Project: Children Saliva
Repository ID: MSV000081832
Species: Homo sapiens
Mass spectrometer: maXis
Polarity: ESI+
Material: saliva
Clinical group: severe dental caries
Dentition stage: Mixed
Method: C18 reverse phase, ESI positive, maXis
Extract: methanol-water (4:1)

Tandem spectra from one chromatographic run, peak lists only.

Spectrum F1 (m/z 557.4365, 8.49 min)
94.0564(187)
117.0024(271)
137.0105(155)
163.0727(604)
164.0778(168)
197.9740(174)
207.1053(331)
209.1292(261)
218.1411(191)
230.9260(160)
251.0419(285)
283.1521(225)
284.1481(181)
292.2048(309)
315.1755(283)
325.9972(180)
336.1322(171)
400.3212(165)
419.2432(213)
445.2425(381)
449.3576(772)
450.3575(339)
475.2870(277)
495.3953(170)
525.4122(724)
540.3380(177)
555.4390(171)
557.4348(999)

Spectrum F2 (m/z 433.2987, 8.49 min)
167.1745(111)
173.0091(107)
179.0007(296)
180.0074(92)
187.1426(111)
197.0105(256)
214.9846(172)
221.1841(129)
228.9960(309)
230.9827(102)
232.9972(92)
253.9918(110)
258.1218(144)
276.1170(111)
281.1032(164)
283.0814(87)
289.0542(90)
318.2865(120)
322.1550(103)
325.2762(142)
346.3033(92)
379.1585(89)
392.3210(117)
415.1379(117)
416.1678(102)
431.1857(229)
431.3120(132)
433.2997(999)

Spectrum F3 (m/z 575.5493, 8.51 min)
101.0692(51)
112.0833(27)
123.1160(69)
182.1123(24)
187.1178(31)
215.0204(26)
319.2420(32)
413.3433(23)
434.4066(29)
436.4158(53)
474.4535(29)
482.4351(29)
483.4464(47)
497.3777(25)
500.4483(153)
501.4465(25)
502.4607(155)
503.4705(61)
507.8738(22)
533.3893(26)
549.2561(23)
555.4099(26)
557.4536(35)
573.2984(30)
573.4122(39)
573.4916(32)
573.5334(272)
575.5487(999)

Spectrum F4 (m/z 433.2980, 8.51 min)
86.9865(84)
123.1156(83)
139.0036(105)
159.0768(117)
164.9863(172)
179.0029(193)
180.0024(140)
181.9822(78)
194.9954(354)
197.1483(97)
211.9924(134)
227.0236(84)
229.0014(390)
249.0702(104)
252.0205(108)
323.2290(77)
385.3762(77)
391.3534(118)
399.3564(126)
415.3233(96)
415.4315(164)
417.3401(87)
419.2619(90)
431.1773(317)
431.2393(122)
431.2973(104)
431.3541(96)
433.2972(999)

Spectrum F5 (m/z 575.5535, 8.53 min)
79.0528(27)
99.0775(30)
123.1165(94)
124.1218(31)
130.1561(28)
213.2199(25)
221.1532(32)
268.2614(24)
289.1818(36)
301.2388(27)
323.0446(24)
368.2268(31)
418.9948(24)
436.4339(25)
465.4143(31)
474.4650(41)
500.4520(41)
501.4504(43)
502.4655(129)
503.4680(92)
519.4489(30)
533.3526(26)
535.3232(90)
536.3448(25)
572.3195(29)
573.3902(29)
573.5382(400)
575.5524(999)

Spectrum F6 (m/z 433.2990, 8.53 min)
120.9890(113)
125.1309(109)
129.0882(102)
139.0042(107)
142.1321(121)
150.9750(118)
165.9823(110)
179.0018(374)
194.9936(110)
197.0098(95)
213.0132(125)
216.9951(117)
228.2071(159)
228.9963(207)
249.0754(214)
263.0937(103)
283.1133(101)
317.0908(121)
341.3219(98)
375.1228(133)
392.1182(107)
415.1392(135)
415.4181(94)
417.1444(131)
419.2677(106)
431.1805(245)
431.3769(124)
433.3055(999)

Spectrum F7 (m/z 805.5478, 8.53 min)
184.0720(165)
264.2708(137)
284.9535(225)
298.9719(403)
299.9650(216)
300.9436(105)
310.0887(139)
314.9713(129)
316.9726(99)
369.0526(206)
370.0474(182)
383.0657(105)
384.0580(112)
385.0430(161)
387.0587(161)
402.0808(106)
453.1484(118)
467.1618(112)
555.2493(155)
635.3399(135)
639.3445(197)
723.4266(138)
745.5797(102)
746.5891(213)
747.5736(160)
790.5186(115)
803.6815(142)
805.5522(999)

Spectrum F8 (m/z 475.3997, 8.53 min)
102.9772(145)
111.1267(127)
121.0123(170)
137.0083(145)
138.0116(124)
156.0297(170)
163.1094(141)
165.1699(153)
206.0735(117)
239.1178(165)
280.1613(205)
287.1600(214)
289.1282(132)
367.2376(153)
367.2619(115)
407.2863(155)
422.2464(132)
433.0070(120)
434.2944(117)
436.2993(130)
441.4580(174)
456.3510(118)
457.4030(199)
458.4250(127)
473.1932(123)
473.3299(199)
473.3979(229)
475.4054(999)

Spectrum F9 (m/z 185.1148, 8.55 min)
109.0975(96)
117.9773(251)
138.0924(121)
140.9954(151)
143.9601(166)
158.9447(108)
161.9675(229)
168.1023(53)
182.0151(110)
185.1146(999)

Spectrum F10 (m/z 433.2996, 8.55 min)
102.9859(84)
109.1043(77)
111.1143(83)
177.1673(85)
178.9652(84)
179.0000(252)
179.1133(80)
180.9791(107)
194.9922(227)
195.0886(93)
199.9926(87)
211.9935(81)
229.0004(140)
230.9873(84)
267.0909(222)
270.0875(85)
281.1052(89)
294.1193(96)
311.2917(91)
317.2764(96)
323.2099(89)
345.2901(92)
369.1880(81)
397.3708(98)
414.3841(90)
415.4093(91)
420.7628(145)
433.2960(999)

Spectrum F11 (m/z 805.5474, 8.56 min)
184.0742(465)
224.9885(431)
241.9988(127)
284.9561(999)
285.9534(326)
286.9542(131)
298.9374(172)
298.9699(560)
299.9743(121)
300.9530(153)
300.9659(163)
314.9763(126)
369.0474(228)
370.0407(135)
383.0665(307)
399.0596(136)
453.1482(129)
487.1619(162)
556.2436(122)
639.3298(195)
737.4397(167)
745.5831(137)
746.5757(174)
746.6081(146)
747.5640(138)
802.6835(148)
803.5780(129)
805.5513(518)

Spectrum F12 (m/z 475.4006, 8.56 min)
97.0999(506)
99.1150(310)
121.0121(367)
123.1187(395)
137.0050(714)
144.1156(379)
153.0012(555)
155.0035(391)
166.1032(330)
172.0231(469)
179.1744(335)
191.1777(436)
212.0229(343)
213.0083(530)
244.1434(339)
251.0401(432)
263.2016(387)
281.0944(359)
289.2065(669)
339.2888(314)
344.9349(326)
388.2897(400)
391.3145(555)
407.3014(424)
419.2051(477)
433.2913(473)
457.3865(440)
473.3740(999)

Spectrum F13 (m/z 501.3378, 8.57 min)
105.0024(81)
123.0116(46)
167.0362(45)
171.0340(48)
173.0027(60)
201.0603(55)
245.1533(111)
263.1439(48)
263.1993(72)
273.1843(55)
291.1944(47)
293.1270(45)
317.1789(44)
333.1538(60)
333.9096(48)
389.2304(120)
390.2295(60)
430.3945(45)
445.2957(60)
459.3045(53)
459.3885(45)
475.3991(122)
476.4018(101)
481.8900(53)
484.4099(75)
484.5482(47)
485.4321(56)
501.3392(999)

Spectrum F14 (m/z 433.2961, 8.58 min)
110.1045(74)
123.0433(58)
139.1434(49)
153.1279(52)
153.1617(42)
165.9888(66)
169.1924(59)
179.0021(307)
182.9822(61)
194.9946(124)
209.1852(50)
210.9895(76)
213.0056(145)
214.9843(58)
228.1127(43)
229.0173(55)
230.9761(72)
287.2313(49)
311.2962(45)
388.1153(47)
399.1149(53)
414.3448(52)
431.1773(161)
431.2970(58)
431.3169(51)
431.3490(97)
431.3842(53)
433.3012(999)

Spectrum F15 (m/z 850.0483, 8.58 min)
184.0797(118)
201.1272(63)
239.0009(65)
245.9414(60)
257.9903(150)
279.2149(61)
279.2394(87)
301.1398(67)
325.0380(59)
338.9287(78)
351.3848(94)
361.9088(59)
472.1494(67)
501.3387(65)
543.9973(75)
576.4543(98)
635.9593(60)
675.9879(318)
712.0938(64)
770.6626(62)
806.5314(80)
808.0009(999)
808.9971(181)
828.7941(70)
830.6484(93)
846.9110(68)
847.6718(83)
850.0507(392)

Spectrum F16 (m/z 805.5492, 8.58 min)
184.0744(458)
224.9863(166)
239.0040(141)
284.9567(344)
285.9630(229)
286.9479(205)
298.9225(174)
298.9705(706)
300.9732(100)
302.9634(108)
309.0806(103)
315.9624(112)
369.0506(250)
383.0684(140)
402.0791(157)
453.1429(135)
471.1491(190)
485.1627(132)
551.2766(114)
639.3373(102)
705.4332(119)
723.4243(130)
724.4402(111)
737.4529(187)
745.5760(272)
746.5800(147)
803.6603(115)
805.5498(999)

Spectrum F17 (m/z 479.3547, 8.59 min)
97.0998(83)
122.0083(85)
137.1291(49)
149.1296(51)
153.1252(51)
165.0719(46)
167.0650(46)
169.1901(43)
183.0817(83)
184.0840(71)
191.1432(71)
198.1639(66)
206.1060(154)
221.1361(782)
222.1370(157)
236.2451(61)
239.1458(189)
241.1387(123)
261.0416(47)
263.1824(58)
293.1580(253)
423.2625(55)
438.7509(79)
441.3125(51)
456.2532(50)
477.3608(56)
477.4018(73)
479.3555(999)

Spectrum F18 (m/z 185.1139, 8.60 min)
97.9649(90)
100.0420(98)
111.0875(114)
125.0521(21)
125.0931(104)
129.9686(104)
143.9577(115)
162.9699(90)
185.1158(999)

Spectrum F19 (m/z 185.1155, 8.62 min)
143.9590(90)
144.9538(89)
167.0681(53)
185.1143(999)

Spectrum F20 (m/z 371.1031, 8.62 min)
111.1166(149)
123.1148(112)
130.0575(157)
155.1471(175)
163.1652(112)
201.1628(100)
207.2091(103)
241.2365(134)
248.2686(151)
266.9998(263)
267.9957(154)
277.2831(102)
281.0521(108)
285.0092(330)
286.0119(108)
299.0632(237)
303.0350(123)
335.2875(105)
351.3224(105)
351.3627(205)
355.0666(999)
355.3385(165)
356.0760(235)
357.0596(115)
369.2939(197)
369.3481(120)
369.4349(111)
371.1082(179)

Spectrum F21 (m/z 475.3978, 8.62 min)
113.0979(216)
121.0159(309)
137.0092(134)
151.1453(142)
153.0004(179)
155.0266(187)
164.9880(218)
179.0008(334)
181.0231(179)
189.1634(132)
197.0063(161)
209.1857(134)
223.1462(220)
239.2344(165)
251.0438(136)
251.1387(198)
253.1303(177)
275.2720(233)
282.1144(200)
283.0808(152)
287.0360(272)
291.2020(218)
433.3030(521)
434.3067(200)
436.2682(183)
473.3536(152)
473.3893(216)
475.3977(999)

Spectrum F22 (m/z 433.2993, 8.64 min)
85.1019(44)
164.9845(137)
179.0019(151)
180.0023(90)
180.9801(151)
194.9972(365)
196.9758(74)
198.9946(50)
206.0067(33)
210.9862(43)
213.0060(171)
214.0058(47)
214.9890(68)
220.0224(42)
221.0287(38)
228.9976(56)
231.0105(35)
249.0822(67)
249.1047(32)
267.0919(45)
268.0940(52)
283.0841(43)
333.1548(34)
379.3298(32)
431.1681(99)
431.3263(53)
431.3975(69)
433.2983(999)

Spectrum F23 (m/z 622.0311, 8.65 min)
122.0692(22)
223.0625(22)
226.0610(20)
227.9284(32)
228.1991(24)
229.9606(22)
269.9335(26)
290.9214(19)
295.2644(22)
309.9464(36)
310.9484(32)
393.9696(20)
413.9719(67)
455.2071(34)
457.9764(25)
477.9979(78)
478.9892(20)
501.5426(25)
511.2809(20)
540.0104(48)
581.3730(117)
582.3842(27)
619.1219(114)
619.4510(36)
620.0756(21)
620.1201(43)
620.4542(20)
622.0284(999)

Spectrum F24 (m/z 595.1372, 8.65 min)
185.1118(69)
190.9936(102)
207.0321(152)
223.0635(579)
224.0640(164)
225.0417(156)
248.9913(102)
265.0221(131)
266.9973(136)
268.9896(68)
281.0486(469)
282.0505(285)
285.0121(63)
287.0042(61)
297.0819(425)
297.1510(69)
298.0758(88)
299.0617(595)
300.0578(161)
301.0582(63)
355.0668(999)
356.0704(220)
357.0695(178)
371.0971(122)
434.2951(71)
578.3158(62)
593.4318(81)
593.6013(72)

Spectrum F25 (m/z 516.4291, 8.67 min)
101.0691(504)
123.1150(381)
151.1495(430)
207.2151(727)
208.1778(326)
209.2134(356)
223.2029(475)
238.0998(415)
254.1206(366)
278.2486(366)
291.1528(445)
342.3124(366)
347.2257(366)
358.2527(445)
363.1720(930)
365.1569(420)
366.3621(341)
401.3523(307)
420.2332(415)
421.2257(336)
449.2901(420)
475.2806(999)
475.3903(465)
476.2973(806)
492.8464(376)
495.4194(297)
497.4050(831)
514.5268(346)

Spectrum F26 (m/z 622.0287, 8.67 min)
101.0731(32)
119.0407(32)
152.0736(40)
152.1059(35)
191.9605(33)
227.9196(35)
246.9139(31)
254.9323(80)
269.9397(67)
270.9168(60)
274.9337(42)
283.0910(33)
290.9164(41)
292.9285(33)
329.0946(41)
331.9521(39)
349.9684(100)
351.8889(33)
351.9593(42)
393.9766(37)
415.9696(41)
437.2730(31)
455.9867(84)
535.3907(50)
540.0038(158)
619.1075(50)
620.4850(50)
622.0278(999)

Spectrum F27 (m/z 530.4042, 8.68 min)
97.0944(63)
97.1087(61)
105.0046(53)
127.1123(126)
129.1248(68)
157.0335(54)
165.1722(61)
166.1645(83)
179.0031(62)
210.9881(70)
214.2038(58)
215.1775(59)
229.0189(54)
229.1391(64)
271.1677(102)
277.1411(58)
325.1794(81)
327.2514(999)
328.2525(100)
343.2098(113)
440.3331(57)
470.4200(67)
473.2207(54)
473.4302(66)
474.3219(55)
511.4113(56)
512.3802(59)
528.4538(61)

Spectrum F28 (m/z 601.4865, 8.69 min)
164.9839(96)
178.9998(257)
180.0014(17)
180.9800(60)
181.9788(18)
194.9964(129)
195.9984(25)
196.9738(26)
197.0110(76)
198.0126(19)
198.9925(17)
199.0108(15)
210.9922(62)
213.0067(57)
214.9899(16)
229.0020(106)
229.9998(21)
249.0788(42)
263.0972(38)
265.0721(22)
267.0907(52)
281.1045(51)
282.1048(17)
283.0804(17)
349.2061(20)
435.2851(28)
517.3921(13)
601.4841(999)

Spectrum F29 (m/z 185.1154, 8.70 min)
116.9678(299)
127.9734(186)
140.9927(154)
161.9686(173)
168.1012(228)
174.0064(55)
185.1130(999)

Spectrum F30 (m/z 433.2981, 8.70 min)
120.9934(100)
124.1213(137)
125.0592(108)
149.1303(121)
164.9847(238)
165.1641(106)
167.0713(101)
178.9993(242)
181.9837(116)
194.9871(102)
196.9851(125)
197.0110(159)
198.0054(100)
210.9897(151)
216.1918(105)
223.0947(117)
228.9957(126)
231.2128(127)
283.0809(122)
317.3257(112)
324.3468(113)
413.3857(100)
417.4064(103)
430.3831(97)
431.1907(249)
431.3575(233)
431.4051(108)
433.2996(999)

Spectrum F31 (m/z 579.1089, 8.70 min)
81.0774(297)
113.0698(323)
151.1468(293)
161.0723(363)
180.9281(287)
213.1019(333)
240.0007(274)
295.0589(320)
295.1456(303)
297.2882(287)
313.2721(257)
336.2655(270)
364.1796(310)
393.1785(320)
407.1774(343)
475.3112(396)
499.3929(260)
537.3292(307)
538.3566(274)
540.3109(290)
557.4161(277)
563.0674(725)
564.0679(363)
565.0592(366)
576.4222(607)
576.5632(702)
577.4434(999)
577.5453(557)

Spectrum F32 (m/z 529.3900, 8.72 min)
104.9979(147)
111.1185(134)
138.1451(109)
165.1673(231)
167.1864(213)
183.1705(124)
193.0150(103)
271.1917(102)
273.1820(138)
274.1859(156)
290.2994(84)
295.3046(93)
327.1944(157)
329.2461(131)
339.1749(94)
343.1906(150)
345.2145(293)
437.2987(138)
453.4442(143)
458.3948(135)
473.4432(119)
488.2803(106)
508.4033(112)
509.4071(104)
511.4461(82)
526.3702(124)
526.4341(188)
529.3926(999)

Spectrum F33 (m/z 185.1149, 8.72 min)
99.9705(247)
116.9731(193)
143.9536(68)
185.1148(999)

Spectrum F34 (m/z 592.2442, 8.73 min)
114.0915(484)
125.0969(562)
137.0956(567)
148.0888(406)
151.1501(541)
195.0340(390)
233.0014(432)
254.9819(432)
257.0887(411)
260.2338(489)
307.1076(432)
310.3288(890)
315.0659(453)
355.0653(515)
428.3665(380)
428.4318(411)
496.8278(380)
509.2915(713)
511.3157(484)
537.1768(442)
547.9305(416)
551.2131(999)
552.2128(989)
554.2157(832)
556.2004(380)
589.5660(604)
590.4686(390)
590.5733(640)

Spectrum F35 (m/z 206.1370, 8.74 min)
120.0502(420)
148.0837(409)
165.1100(272)
188.1247(999)
189.0732(840)

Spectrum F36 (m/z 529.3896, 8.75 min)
83.0904(176)
89.0134(204)
104.9987(206)
111.1147(243)
115.1462(231)
141.1253(178)
177.0506(155)
181.1184(173)
212.1719(210)
217.1959(180)
238.9933(178)
241.2170(298)
303.1140(194)
343.1991(391)
359.1806(999)
363.2227(199)
384.2191(183)
415.2372(980)
416.2457(245)
440.3321(238)
471.2927(229)
511.4222(173)
526.3721(197)
526.4219(199)
527.3699(451)
527.4316(303)
527.4765(160)
529.3881(296)

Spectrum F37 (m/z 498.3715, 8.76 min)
122.0140(13)
123.1196(14)
159.0206(745)
160.0248(16)
173.0353(22)
215.0828(999)
216.0867(115)
217.0865(37)
223.1161(14)
233.0951(61)
256.1092(35)
271.1069(16)
271.1447(629)
272.1464(49)
277.2998(13)
289.1545(34)
312.1703(36)
313.1733(19)
341.2428(12)
359.1603(17)
383.2696(39)
439.3332(618)
440.3398(176)
441.3361(23)
461.3171(20)
475.3963(44)
476.3959(29)
480.3636(37)

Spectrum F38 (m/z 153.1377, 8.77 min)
109.0965(46)
110.0792(77)
136.0431(50)
153.1395(999)

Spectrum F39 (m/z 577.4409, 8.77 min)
97.0655(48)
124.0860(69)
137.0667(52)
209.1403(48)
251.0491(403)
252.0503(98)
307.1069(433)
308.1135(93)
321.2412(79)
355.0609(89)
363.1738(780)
364.1734(226)
419.2365(335)
420.2365(79)
475.2986(782)
476.3057(228)
502.4557(64)
516.3286(50)
519.3385(65)
520.3561(999)
521.3553(380)
522.3542(77)
533.3987(49)
557.4553(72)
575.4830(66)
575.5449(204)
575.5737(113)
577.4418(791)

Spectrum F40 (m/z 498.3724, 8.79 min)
95.0839(46)
99.0806(48)
137.0089(130)
137.1512(53)
156.1101(45)
159.0219(246)
159.0822(64)
160.0262(59)
171.0159(50)
181.0508(46)
184.2124(69)
200.0482(72)
205.1920(61)
215.0836(982)
223.1160(62)
230.1702(68)
251.1053(55)
256.1141(53)
261.1885(48)
271.1449(999)
272.1488(97)
313.1649(71)
439.3416(369)
440.3444(108)
475.3902(179)
476.4087(54)
477.4043(64)
483.4116(85)

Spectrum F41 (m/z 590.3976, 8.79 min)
101.0590(38)
110.0712(34)
123.1122(37)
173.1410(40)
182.1533(31)
251.0470(291)
252.0498(34)
287.1757(34)
307.1089(385)
308.1228(45)
336.1252(33)
363.1714(548)
364.1746(207)
411.2115(33)
419.2335(236)
420.2344(126)
446.3974(31)
474.2798(32)
475.2962(999)
476.2976(288)
497.2834(155)
535.3173(46)
552.4587(33)
553.4284(31)
574.4716(40)
587.4202(44)
587.5522(97)
588.5594(100)

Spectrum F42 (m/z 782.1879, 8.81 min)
179.0030(104)
194.9990(104)
226.0392(48)
229.0010(132)
237.0447(36)
263.0925(49)
266.9964(46)
282.0507(56)
283.0479(65)
285.0251(52)
299.0775(36)
356.0711(57)
357.0742(126)
358.0699(42)
371.1026(91)
373.1038(89)
374.1031(48)
375.1016(51)
433.3091(38)
434.0792(41)
447.1200(38)
449.2882(64)
493.3440(48)
504.1186(55)
533.3865(72)
778.2132(36)
780.2465(38)
782.1900(999)

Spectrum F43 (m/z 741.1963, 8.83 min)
224.9842(708)
225.0438(291)
239.0033(744)
239.0956(526)
240.9835(302)
252.9809(217)
254.9958(299)
256.9779(235)
257.0114(209)
271.0008(189)
281.0536(525)
282.0538(192)
299.0635(816)
300.0632(259)
309.0737(193)
323.1024(170)
325.0774(189)
339.0906(414)
341.0179(247)
359.0262(216)
393.1686(181)
417.0240(171)
429.0841(417)
503.1058(782)
504.1106(289)
509.2970(181)
681.4216(197)
738.7847(999)

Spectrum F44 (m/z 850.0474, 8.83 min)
87.0534(60)
102.0928(95)
115.0733(67)
184.0712(81)
191.1786(78)
236.9571(113)
254.9982(60)
256.9898(120)
284.9557(60)
297.0980(74)
297.2481(66)
305.1953(61)
319.9312(114)
371.2422(64)
373.1090(61)
431.9514(71)
541.9716(60)
563.9656(109)
591.4808(78)
596.2776(63)
627.4786(72)
675.9849(75)
738.4575(66)
807.9988(999)
809.0206(215)
846.9307(65)
847.7745(84)
850.0490(286)

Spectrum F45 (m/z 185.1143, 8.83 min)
115.0758(166)
140.9944(168)
141.9884(124)
143.9269(35)
143.9566(131)
159.0886(144)
162.9928(119)
167.0810(113)
167.1421(130)
185.1137(999)

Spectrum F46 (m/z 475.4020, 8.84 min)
95.0847(287)
112.1193(152)
121.0156(171)
150.0630(123)
171.0137(424)
185.1313(110)
223.1189(122)
223.1736(146)
251.0442(285)
306.2043(122)
316.1206(106)
348.1398(135)
361.3511(125)
363.1888(180)
401.2944(198)
413.3447(106)
419.2321(273)
420.2622(133)
432.3562(104)
432.4534(125)
433.3074(169)
442.4188(125)
457.4132(239)
459.4817(106)
473.3375(211)
473.3831(161)
473.4131(224)
475.4004(999)

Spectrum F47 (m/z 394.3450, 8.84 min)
95.0886(153)
97.0994(264)
98.1042(145)
109.1004(250)
111.1133(140)
125.1342(147)
139.1442(153)
149.1310(147)
153.1593(198)
195.1360(147)
207.1041(268)
208.1020(124)
221.2270(95)
224.1179(105)
265.2861(136)
277.2771(87)
283.2402(147)
287.2929(169)
323.2574(95)
324.2357(74)
332.3589(97)
353.3783(47)
360.2041(91)
376.3594(99)
379.3146(266)
392.3105(114)
392.3607(186)
394.3468(999)

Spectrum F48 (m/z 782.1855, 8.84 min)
129.1094(264)
152.1478(264)
179.0026(605)
180.9902(307)
181.1591(267)
194.9937(431)
196.9732(491)
209.0286(278)
224.9842(341)
229.0007(727)
231.0035(278)
257.0189(250)
281.0716(264)
299.1469(250)
301.0594(307)
319.1522(264)
357.0594(258)
431.3544(315)
434.3167(241)
445.1230(275)
530.2300(261)
533.3807(999)
602.4940(278)
745.5842(264)
763.5944(267)
767.6288(289)
780.6096(272)
782.1905(684)

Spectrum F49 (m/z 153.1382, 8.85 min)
152.0760(78)
152.1208(74)
153.0578(18)
153.0814(77)
153.1022(201)
153.1395(999)
153.1685(85)

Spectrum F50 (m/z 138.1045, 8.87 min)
124.9680(999)

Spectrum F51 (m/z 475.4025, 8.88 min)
121.0160(229)
149.1325(96)
166.1603(118)
169.1932(96)
191.1746(99)
193.2003(108)
194.0297(91)
211.0577(68)
213.0144(74)
223.1971(82)
230.2052(93)
239.1109(137)
251.0393(91)
263.1682(154)
271.9929(67)
361.1465(80)
363.1973(114)
391.3825(66)
393.3121(72)
419.2485(84)
423.3866(101)
431.2279(129)
435.2913(103)
441.4066(103)
472.3238(66)
473.3460(166)
473.4592(84)
475.3969(999)
